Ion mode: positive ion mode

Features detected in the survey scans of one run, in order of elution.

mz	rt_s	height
589.543	935	4.6e1
649.640	935	4.1e1
115.963	935	3.2e1
696.629	935	2.2e1
627.560	935	2.0e1
100.955	935	1.8e1
144.984	936	6.4e1
605.578	936	4.9e1
593.575	936	4.8e1
482.476	936	4.6e1
561.520	936	4.2e1
530.470	936	3.3e1
514.534	936	3.2e1
519.473	936	1.7e1
105.957	936	1.4e1
586.536	936	5.5e1
621.603	936	5.5e1
656.611	936	4.3e1
243.883	936	3.9e1
665.668	936	3.8e1
670.632	936	3.3e1
514.523	936	2.8e1
158.964	936	2.5e1
476.427	936	1.4e1
600.557	937	6.0e1
539.531	937	5.9e1
579.559	937	5.9e1
572.515	937	5.6e1
186.978	937	4.5e1
497.478	937	3.6e1
468.457	937	3.5e1
561.511	937	3.2e1
383.269	937	1.9e1
717.706	937	1.3e1
124.963	937	9.9e0
339.342	937	6.6e1
635.633	937	4.1e1
454.430	937	1.9e1
144.981	938	6.7e1
662.657	938	6.0e1
532.490	938	5.4e1
672.640	938	5.3e1
226.953	938	4.6e1
408.352	938	2.4e1
442.440	938	1.9e1
471.472	938	1.4e1
140.995	938	6.7e1
584.512	938	3.1e1
714.682	938	2.7e1
629.580	938	2.6e1
668.708	938	1.8e1
681.696	938	1.7e1
581.584	939	5.1e1
492.445	939	3.3e1
458.475	939	1.7e1
496.484	939	6.5e1
186.982	939	4.3e1
635.621	939	4.0e1
730.704	939	2.9e1
665.675	939	2.6e1
499.514	939	2.5e1
585.596	939	2.1e1
481.455	939	1.9e1
485.490	939	1.4e1
642.600	940	4.6e1
675.657	940	2.9e1
529.254	940	2.0e1
512.514	940	7.0e1
498.500	940	5.5e1
697.624	940	1.1e1
638.653	941	6.2e1
605.587	941	5.5e1
647.630	941	4.2e1
633.615	941	4.2e1
663.644	941	3.8e1
661.631	941	3.1e1
115.965	941	2.9e1
497.488	941	2.6e1
527.243	941	2.0e1
508.272	941	1.5e1
505.437	941	1.5e1
628.577	941	5.5e1
621.614	941	4.7e1
158.963	941	2.6e1
101.964	941	1.5e1
567.564	942	7.0e1
539.527	942	5.4e1
637.633	942	4.0e1
730.720	942	2.9e1
162.908	942	1.1e1
678.679	942	4.7e1
480.451	942	3.3e1
478.439	942	2.6e1
694.624	942	1.5e1
357.260	942	1.1e1
185.112	942	1.0e1
630.585	943	6.6e1
623.630	943	5.2e1
642.588	943	4.8e1
583.587	943	4.2e1
